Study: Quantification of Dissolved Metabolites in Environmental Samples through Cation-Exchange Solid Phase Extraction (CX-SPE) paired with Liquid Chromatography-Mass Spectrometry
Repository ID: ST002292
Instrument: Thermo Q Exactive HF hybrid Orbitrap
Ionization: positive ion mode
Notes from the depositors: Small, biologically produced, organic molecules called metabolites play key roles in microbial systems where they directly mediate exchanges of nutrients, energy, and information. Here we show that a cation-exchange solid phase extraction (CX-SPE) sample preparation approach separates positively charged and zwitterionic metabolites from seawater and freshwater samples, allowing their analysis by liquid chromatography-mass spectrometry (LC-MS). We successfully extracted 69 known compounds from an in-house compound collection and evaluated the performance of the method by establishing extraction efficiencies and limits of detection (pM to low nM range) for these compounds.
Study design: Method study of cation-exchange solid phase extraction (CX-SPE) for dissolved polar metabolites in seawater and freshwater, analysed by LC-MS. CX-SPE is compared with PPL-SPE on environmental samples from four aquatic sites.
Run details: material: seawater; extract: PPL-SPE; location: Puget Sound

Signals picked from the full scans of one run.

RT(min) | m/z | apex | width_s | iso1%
7.49 | 195.088 | 1.7e5 | 5 | -
7.49 | 141.074 | 1.7e5 | 5 | -
7.49 | 229.119 | 1.7e5 | 4 | -
7.49 | 153.102 | 1.6e5 | 6 | -
7.49 | 246.134 | 1.6e5 | 5 | -
7.49 | 230.140 | 1.6e5 | 4 | -
7.49 | 198.123 | 1.5e5 | 4 | -
7.49 | 69.045 | 1.5e5 | 4 | -
7.49 | 273.146 | 1.4e5 | 5 | -
7.49 | 139.123 | 1.3e5 | 4 | -
7.49 | 160.108 | 1.3e5 | 7 | -
7.51 | 159.076 | 1.5e5 | 411 | -
7.57 | 181.011 | 7.9e7 | 18 | -
7.57 | 180.008 | 1.4e6 | 18 | -
7.57 | 239.064 | 9.7e5 | 18 | 5
7.57 | 445.165 | 8.1e5 | 68 | 18
7.57 | 213.123 | 3.2e5 | 193 | 15
7.59 | 62.982 | 1.4e5 | 180 | -
7.60 | 165.988 | 1.4e5 | 16 | -
7.62 | 182.015 | 2.5e6 | 18 | 12
7.62 | 60.045 | 5.3e5 | 29 | -
7.62 | 119.991 | 1.7e5 | 17 | -
7.62 | 412.390 | 1.5e5 | 6 | -
7.62 | 128.954 | 1.5e5 | 177 | -
7.63 | 423.183 | 4.6e5 | 412 | -
7.63 | 93.022 | 2.3e5 | 16 | -
7.65 | 60.058 | 3.6e5 | 148 | -
7.70 | 367.094 | 1.1e7 | 411 | -
7.70 | 250.051 | 4.7e5 | 78 | -
7.84 | 117.114 | 6.0e5 | 6 | -
7.87 | 139.050 | 1.5e5 | 26 | -
7.95 | 197.040 | 2.0e6 | 18 | 5
7.95 | 117.114 | 8.7e5 | 10 | -
7.95 | 137.046 | 1.6e5 | 16 | -
7.97 | 124.897 | 2.1e5 | 18 | -
7.98 | 87.056 | 2.5e5 | 27 | -
7.98 | 93.022 | 2.0e5 | 31 | -
8.01 | 126.895 | 2.2e5 | 18 | -
8.33 | 213.094 | 1.4e5 | 31 | -
8.34 | 60.045 | 5.7e5 | 34 | -
8.37 | 93.022 | 2.0e5 | 11 | -
8.42 | 445.165 | 1.1e6 | 44 | -
8.42 | 429.016 | 2.2e5 | 40 | -
8.42 | 411.989 | 2.0e5 | 41 | -
8.42 | 146.980 | 1.9e5 | 45 | -
8.44 | 128.954 | 1.6e5 | 41 | -
8.56 | 62.982 | 1.3e5 | 44 | -
8.58 | 60.045 | 6.2e5 | 18 | -
8.58 | 93.022 | 2.0e5 | 8 | -
8.66 | 446.168 | 1.6e5 | 46 | -
8.67 | 144.982 | 4.0e5 | 46 | -
8.72 | 177.036 | 1.5e5 | 10 | -
8.75 | 155.054 | 5.8e5 | 12 | 5
8.78 | 117.114 | 4.1e5 | 7 | -
8.78 | 284.134 | 1.4e5 | 10 | -
8.80 | 122.081 | 1.4e6 | 11 | 4
8.83 | 180.102 | 3.6e5 | 15 | 12
8.83 | 333.169 | 1.3e5 | 13 | -
8.90 | 117.114 | 7.8e5 | 7 | -
8.91 | 127.073 | 1.8e5 | 88 | -
8.96 | 60.045 | 7.1e5 | 10 | -
8.97 | 117.114 | 8.5e5 | 6 | -
8.99 | 292.035 | 3.2e5 | 36 | -
9.04 | 169.072 | 3.3e5 | 12 | -
9.07 | 60.058 | 3.9e5 | 34 | -
9.07 | 257.153 | 1.8e5 | 25 | 13
9.10 | 87.092 | 2.4e7 | 3 | -
9.10 | 73.077 | 2.1e7 | 3 | -
9.10 | 101.071 | 1.3e7 | 3 | -
9.10 | 97.076 | 8.8e6 | 3 | -
9.10 | 111.092 | 8.7e6 | 3 | -
9.10 | 112.087 | 7.8e6 | 3 | 5
9.10 | 98.072 | 5.7e6 | 3 | -
9.10 | 85.077 | 4.5e6 | 3 | -
9.10 | 181.011 | 4.5e6 | 3 | -
9.10 | 83.061 | 4.4e6 | 4 | 5
9.10 | 124.087 | 3.3e6 | 4 | 7
9.10 | 113.108 | 2.2e6 | 3 | -
9.10 | 126.103 | 2.1e6 | 3 | -
9.10 | 129.102 | 2.0e6 | 3 | -
9.10 | 117.114 | 1.9e6 | 7 | 5
9.10 | 115.087 | 1.8e6 | 3 | -
9.10 | 99.092 | 1.8e6 | 3 | -
9.10 | 110.072 | 1.8e6 | 4 | -
9.10 | 140.082 | 1.5e6 | 3 | -
9.10 | 102.067 | 1.5e6 | 3 | -
9.10 | 103.087 | 1.3e6 | 3 | -
9.10 | 154.097 | 1.3e6 | 3 | -
9.10 | 100.087 | 1.2e6 | 5 | -
9.10 | 127.087 | 1.1e6 | 3 | -
9.10 | 136.087 | 1.1e6 | 3 | -
9.10 | 122.071 | 1.0e6 | 3 | -
9.10 | 153.090 | 9.9e5 | 26 | 6
9.10 | 150.102 | 9.7e5 | 3 | -
9.10 | 60.045 | 9.5e5 | 10 | -
9.10 | 138.102 | 9.1e5 | 3 | -
9.10 | 151.098 | 9.0e5 | 3 | -
9.10 | 168.113 | 8.7e5 | 3 | -
9.10 | 113.071 | 7.9e5 | 4 | -
9.10 | 109.076 | 7.9e5 | 3 | -
9.10 | 89.071 | 7.4e5 | 3 | -
9.10 | 163.098 | 7.3e5 | 3 | -
9.10 | 125.082 | 7.3e5 | 5 | -
9.10 | 165.113 | 7.0e5 | 4 | -
9.10 | 126.066 | 6.6e5 | 3 | -
9.10 | 142.097 | 6.3e5 | 4 | -
9.10 | 145.097 | 6.2e5 | 3 | -
9.10 | 117.066 | 6.1e5 | 3 | -
9.10 | 75.056 | 6.1e5 | 4 | -
9.10 | 117.102 | 5.9e5 | 5 | -
9.10 | 118.086 | 5.9e5 | 823 | -
9.10 | 131.082 | 5.6e5 | 3 | -
9.10 | 99.056 | 5.6e5 | 4 | -
9.10 | 84.056 | 5.6e5 | 4 | -
9.10 | 128.082 | 5.3e5 | 3 | -
9.10 | 125.071 | 5.1e5 | 4 | -
9.10 | 149.082 | 4.9e5 | 3 | -
9.10 | 70.066 | 4.9e5 | 4 | -
9.10 | 178.109 | 4.8e5 | 4 | -
9.10 | 190.108 | 4.5e5 | 4 | -
9.10 | 166.097 | 4.5e5 | 4 | -
9.10 | 114.066 | 4.3e5 | 3 | -
9.10 | 148.087 | 4.3e5 | 3 | -
9.10 | 71.061 | 4.1e5 | 3 | -
9.10 | 86.061 | 3.9e5 | 5 | -
9.10 | 167.093 | 3.9e5 | 3 | -
9.10 | 195.124 | 3.7e5 | 4 | -
9.10 | 175.098 | 3.7e5 | 3 | -
9.10 | 125.107 | 3.6e5 | 4 | -
9.10 | 139.087 | 3.6e5 | 3 | -
9.10 | 202.109 | 3.5e5 | 3 | -
9.10 | 80.948 | 3.4e5 | 30 | -
9.10 | 156.077 | 3.4e5 | 4 | -
9.10 | 143.118 | 3.4e5 | 5 | -
9.10 | 152.082 | 3.3e5 | 4 | -
9.10 | 138.066 | 3.2e5 | 4 | -
9.10 | 100.051 | 3.1e5 | 4 | -
9.10 | 207.124 | 3.0e5 | 5 | -
9.10 | 69.045 | 2.9e5 | 5 | -
9.10 | 206.104 | 2.6e5 | 7 | -
9.10 | 81.045 | 2.6e5 | 265 | -
9.10 | 144.077 | 2.5e5 | 4 | -
9.10 | 205.109 | 2.3e5 | 4 | -
9.10 | 153.102 | 2.2e5 | 5 | -
9.10 | 153.077 | 2.2e5 | 3 | -
9.10 | 157.097 | 2.2e5 | 4 | -
9.10 | 123.092 | 2.1e5 | 4 | -
9.10 | 143.081 | 2.0e5 | 4 | -
9.10 | 189.113 | 2.0e5 | 3 | -
9.10 | 176.093 | 1.9e5 | 4 | -
9.10 | 232.119 | 1.8e5 | 5 | -
9.10 | 198.124 | 1.8e5 | 4 | -
9.10 | 187.108 | 1.8e5 | 4 | -
9.10 | 195.088 | 1.7e5 | 4 | -
9.10 | 155.082 | 1.7e5 | 11 | -
9.10 | 134.071 | 1.6e5 | 4 | -
9.10 | 233.114 | 1.6e5 | 6 | -
9.10 | 230.140 | 1.6e5 | 4 | -
9.10 | 246.135 | 1.5e5 | 4 | -
9.10 | 89.035 | 1.5e5 | 4 | -
9.10 | 243.135 | 1.5e5 | 4 | -
9.10 | 187.098 | 1.5e5 | 6 | -
9.10 | 229.119 | 1.4e5 | 4 | -
9.10 | 139.123 | 1.4e5 | 4 | -
9.10 | 160.108 | 1.4e5 | 6 | -
9.10 | 123.055 | 1.3e5 | 5 | -
9.10 | 247.130 | 1.3e5 | 6 | -
9.11 | 72.081 | 3.5e5 | 31 | -
9.14 | 194.085 | 3.7e5 | 40 | -
9.19 | 212.095 | 5.6e7 | 110 | 7
9.19 | 717.061 | 4.7e5 | 8 | 6
9.19 | 709.073 | 4.0e5 | 8 | 9
9.19 | 444.056 | 1.8e5 | 7 | -
9.19 | 446.053 | 1.6e5 | 7 | -
9.19 | 336.053 | 1.5e5 | 8 | -
9.21 | 713.067 | 9.5e5 | 8 | 7
9.21 | 711.070 | 8.2e5 | 8 | 7
9.21 | 130.159 | 6.4e5 | 47 | -
9.21 | 338.050 | 2.9e5 | 8 | -
9.21 | 340.047 | 2.5e5 | 8 | -
9.22 | 270.148 | 1.6e6 | 147 | 10
9.22 | 168.069 | 1.3e5 | 19 | -
9.25 | 117.114 | 9.2e5 | 9 | -
9.30 | 130.123 | 2.8e5 | 249 | -
9.33 | 104.071 | 1.4e6 | 108 | -
9.36 | 117.114 | 4.5e5 | 10 | -
9.36 | 86.061 | 2.2e5 | 113 | -
9.38 | 87.092 | 2.7e6 | 4 | -
9.38 | 73.077 | 2.6e6 | 4 | 3
9.38 | 101.071 | 1.8e6 | 4 | -
9.38 | 112.087 | 1.7e6 | 11 | 4
9.38 | 97.076 | 1.3e6 | 4 | -
9.38 | 111.092 | 1.1e6 | 4 | -
9.38 | 98.072 | 1.1e6 | 6 | 5
9.38 | 60.045 | 7.6e5 | 12 | -
9.38 | 85.077 | 5.4e5 | 4 | -
9.38 | 110.072 | 4.7e5 | 10 | 5
9.38 | 126.103 | 3.6e5 | 7 | -
9.38 | 113.108 | 3.3e5 | 4 | -
9.38 | 140.082 | 3.1e5 | 5 | -
9.38 | 102.067 | 3.0e5 | 6 | -
9.38 | 99.092 | 2.5e5 | 6 | -
9.38 | 103.087 | 2.5e5 | 4 | -
9.38 | 115.087 | 2.4e5 | 7 | -
9.38 | 136.087 | 2.4e5 | 4 | -
9.38 | 137.082 | 2.2e5 | 4 | -
9.38 | 129.102 | 2.1e5 | 4 | -
9.38 | 109.076 | 2.1e5 | 28 | -
9.38 | 154.097 | 2.0e5 | 5 | -
9.38 | 122.071 | 2.0e5 | 7 | -
9.38 | 127.087 | 1.8e5 | 4 | -
9.38 | 151.098 | 1.7e5 | 5 | -
9.38 | 138.102 | 1.6e5 | 5 | -
9.38 | 150.102 | 1.6e5 | 7 | -
9.38 | 168.113 | 1.5e5 | 4 | -
9.38 | 100.087 | 1.5e5 | 6 | -
9.38 | 126.066 | 1.5e5 | 11 | -
9.38 | 89.071 | 1.4e5 | 9 | -
9.38 | 139.098 | 1.4e5 | 4 | -
9.38 | 163.098 | 1.3e5 | 8 | -
9.41 | 194.117 | 4.3e5 | 72 | -
9.49 | 91.030 | 2.5e5 | 389 | -
9.52 | 60.045 | 8.1e5 | 9 | -
9.60 | 213.094 | 1.3e5 | 8 | -
9.61 | 445.165 | 9.0e5 | 57 | 16
9.61 | 250.051 | 7.0e5 | 101 | 8
9.71 | 60.045 | 8.1e5 | 6 | -
9.78 | 60.045 | 8.8e5 | 5 | -
9.78 | 60.058 | 4.4e5 | 23 | -
9.80 | 411.989 | 1.8e5 | 234 | -
9.82 | 234.077 | 4.9e6 | 175 | 7
9.86 | 130.047 | 9.6e5 | 12 | 2
9.88 | 87.092 | 1.4e6 | 5 | 4
9.88 | 111.092 | 6.7e5 | 5 | 7
9.88 | 87.056 | 2.8e5 | 21 | -
9.88 | 126.103 | 2.5e5 | 6 | -
9.88 | 102.067 | 2.1e5 | 4 | -
9.88 | 114.103 | 2.0e5 | 5 | -
9.88 | 140.082 | 1.9e5 | 5 | -
9.88 | 130.098 | 1.7e5 | 4 | -
9.88 | 103.087 | 1.5e5 | 5 | -
9.88 | 154.097 | 1.4e5 | 4 | -
9.88 | 137.082 | 1.3e5 | 5 | -
9.91 | 60.045 | 8.1e5 | 10 | -
10.04 | 128.954 | 2.5e5 | 43 | -
10.08 | 60.058 | 4.0e5 | 16 | -
10.10 | 160.133 | 1.6e5 | 12 | -
10.21 | 87.092 | 1.8e6 | 4 | 4
10.21 | 73.077 | 1.2e6 | 11 | 3
10.21 | 111.092 | 1.0e6 | 4 | 6
10.21 | 101.071 | 1.0e6 | 11 | 4
10.21 | 97.076 | 8.9e5 | 4 | 4
10.21 | 126.103 | 3.3e5 | 9 | -
10.21 | 114.103 | 2.8e5 | 4 | -
10.21 | 140.082 | 2.1e5 | 10 | -
10.21 | 115.087 | 2.1e5 | 11 | -
10.21 | 102.067 | 2.0e5 | 11 | -
10.21 | 103.087 | 1.8e5 | 11 | -
10.21 | 129.102 | 1.8e5 | 4 | -
10.21 | 130.097 | 1.7e5 | 4 | -
10.21 | 127.087 | 1.6e5 | 4 | -
10.21 | 137.082 | 1.5e5 | 4 | -
10.21 | 99.092 | 1.5e5 | 8 | -
10.21 | 154.097 | 1.4e5 | 4 | -
10.21 | 100.087 | 1.3e5 | 8 | -
10.23 | 60.058 | 3.5e5 | 4 | -
10.28 | 87.056 | 2.5e5 | 20 | -
10.34 | 87.056 | 2.7e5 | 4 | -
10.43 | 60.045 | 9.5e5 | 53 | -
10.45 | 87.056 | 2.5e5 | 21 | -
10.50 | 60.058 | 4.3e5 | 25 | -
10.62 | 123.040 | 2.3e5 | 86 | -
10.72 | 60.058 | 4.0e5 | 9 | -
10.83 | 144.982 | 4.6e5 | 734 | -
10.83 | 62.061 | 3.4e5 | 460 | -
10.83 | 88.076 | 1.8e5 | 156 | -
10.88 | 429.016 | 1.7e5 | 277 | -
10.93 | 123.040 | 2.7e5 | 14 | -
11.01 | 87.092 | 3.1e5 | 8 | -
11.09 | 60.058 | 4.3e5 | 15 | -
11.22 | 146.980 | 2.2e5 | 718 | -
11.23 | 60.058 | 4.2e5 | 5 | -
11.28 | 87.092 | 5.2e5 | 5 | -
11.28 | 111.092 | 2.8e5 | 5 | -
11.28 | 140.082 | 1.4e5 | 4 | -
11.36 | 353.055 | 1.0e6 | 29 | 12
11.36 | 375.037 | 1.7e5 | 29 | 14
11.38 | 60.058 | 4.3e5 | 38 | -
11.88 | 87.092 | 3.9e5 | 6 | -
11.88 | 98.072 | 3.8e5 | 11 | -
11.88 | 111.092 | 2.3e5 | 10 | -
11.88 | 140.082 | 1.3e5 | 5 | -
11.98 | 60.058 | 4.5e5 | 7 | -
12.57 | 60.058 | 4.5e5 | 16 | -
12.68 | 377.145 | 1.4e6 | 11 | -
12.68 | 372.190 | 1.0e6 | 10 | -
12.68 | 173.031 | 2.4e5 | 13 | -
12.68 | 376.142 | 1.9e5 | 11 | -
12.68 | 167.023 | 1.3e5 | 13 | -
12.68 | 371.187 | 1.3e5 | 11 | -
12.68 | 399.127 | 1.3e5 | 12 | -
12.70 | 130.159 | 1.8e5 | 23 | -
12.70 | 189.005 | 1.8e5 | 15 | -
12.87 | 179.035 | 1.4e5 | 261 | -
12.89 | 130.159 | 1.7e5 | 48 | -
12.97 | 60.058 | 4.8e5 | 51 | -
13.46 | 88.076 | 1.4e5 | 145 | -
13.48 | 62.982 | 2.8e5 | 280 | -
13.83 | 234.918 | 1.7e5 | 103 | -
13.85 | 144.927 | 1.7e5 | 109 | -
14.00 | 60.058 | 4.3e5 | 6 | -
14.06 | 128.954 | 1.7e6 | 109 | -
14.34 | 60.058 | 4.7e5 | 33 | -
14.57 | 204.913 | 1.3e5 | 18 | -
14.62 | 164.920 | 6.0e5 | 19 | -
14.66 | 284.870 | 1.5e5 | 13 | -
14.70 | 271.152 | 1.4e5 | 8 | -
14.71 | 262.888 | 5.7e5 | 24 | -
14.71 | 382.837 | 2.1e5 | 8 | -
14.74 | 60.058 | 5.0e5 | 10 | -
14.76 | 61.048 | 1.4e5 | 187 | -
14.81 | 265.003 | 1.5e5 | 19 | -
14.81 | 248.022 | 1.4e5 | 9 | -
14.82 | 133.028 | 5.9e5 | 9 | -
14.82 | 137.983 | 3.9e5 | 13 | -
14.82 | 252.977 | 1.6e5 | 13 | -
14.88 | 215.081 | 2.4e6 | 14 | -
14.91 | 142.939 | 6.7e5 | 31 | -
14.94 | 60.058 | 5.1e5 | 26 | -
14.96 | 270.148 | 1.5e6 | 11 | -
14.98 | 284.870 | 1.6e5 | 14 | -
15.04 | 164.920 | 6.5e5 | 68 | -
15.13 | 204.913 | 1.5e5 | 394 | -
15.36 | 60.058 | 4.2e5 | 9 | -
15.46 | 60.058 | 4.4e5 | 4 | -
15.65 | 60.058 | 4.7e5 | 11 | -
15.68 | 125.082 | 1.3e5 | 317 | -
15.73 | 60.058 | 4.2e5 | 4 | -
15.85 | 60.058 | 4.8e5 | 10 | -
16.06 | 60.058 | 4.7e5 | 10 | -
16.16 | 60.058 | 4.2e5 | 7 | -
16.22 | 60.058 | 4.4e5 | 8 | -
16.57 | 60.058 | 5.2e5 | 17 | -
16.65 | 60.058 | 5.2e5 | 4 | -
16.71 | 60.058 | 5.1e5 | 4 | -
16.78 | 60.058 | 4.9e5 | 4 | -
17.03 | 60.058 | 5.1e5 | 16 | -
17.29 | 60.058 | 5.9e5 | 19 | -
17.43 | 97.992 | 1.4e5 | 391 | -
17.45 | 60.058 | 5.6e5 | 8 | -
17.53 | 60.058 | 5.6e5 | 5 | -
17.61 | 125.038 | 1.3e5 | 56 | -
17.73 | 60.058 | 5.4e5 | 14 | -
17.73 | 74.061 | 1.3e5 | 191 | -
17.91 | 153.090 | 1.3e5 | 395 | -
18.79 | 60.058 | 6.0e5 | 166 | -
18.99 | 97.992 | 1.5e5 | 56 | -
19.36 | 125.038 | 1.4e5 | 173 | -
19.41 | 97.992 | 1.5e5 | 13 | -
19.49 | 162.009 | 1.9e5 | 722 | 5
19.49 | 97.992 | 1.5e5 | 8 | -
19.61 | 179.035 | 1.8e5 | 248 | -
19.67 | 97.992 | 1.5e5 | 8 | -
20.39 | 124.041 | 1.3e5 | 256 | -
20.85 | 164.067 | 5.8e5 | 478 | -
20.87 | 168.946 | 1.9e5 | 298 | -
20.90 | 62.061 | 1.4e5 | 130 | -
21.08 | 144.927 | 1.6e5 | 386 | -
21.16 | 143.040 | 2.8e5 | 357 | -
21.32 | 125.038 | 1.5e5 | 38 | -
21.34 | 128.954 | 2.2e6 | 364 | -
21.34 | 123.040 | 9.9e5 | 403 | -
21.34 | 141.051 | 2.8e5 | 389 | -
21.34 | 234.918 | 2.4e5 | 218 | -
21.34 | 186.944 | 1.9e5 | 203 | 14
21.35 | 139.018 | 2.0e5 | 399 | 5
21.40 | 98.072 | 1.5e5 | 275 | -
21.47 | 274.910 | 1.3e5 | 192 | -
21.50 | 60.064 | 1.9e6 | 809 | 2
21.50 | 60.058 | 6.2e5 | 56 | -
21.53 | 73.077 | 1.5e6 | 5 | -
21.53 | 87.092 | 6.6e5 | 4 | -
21.53 | 103.087 | 2.8e5 | 5 | -
21.53 | 111.092 | 2.7e5 | 4 | -
21.55 | 95.050 | 2.6e5 | 30 | -
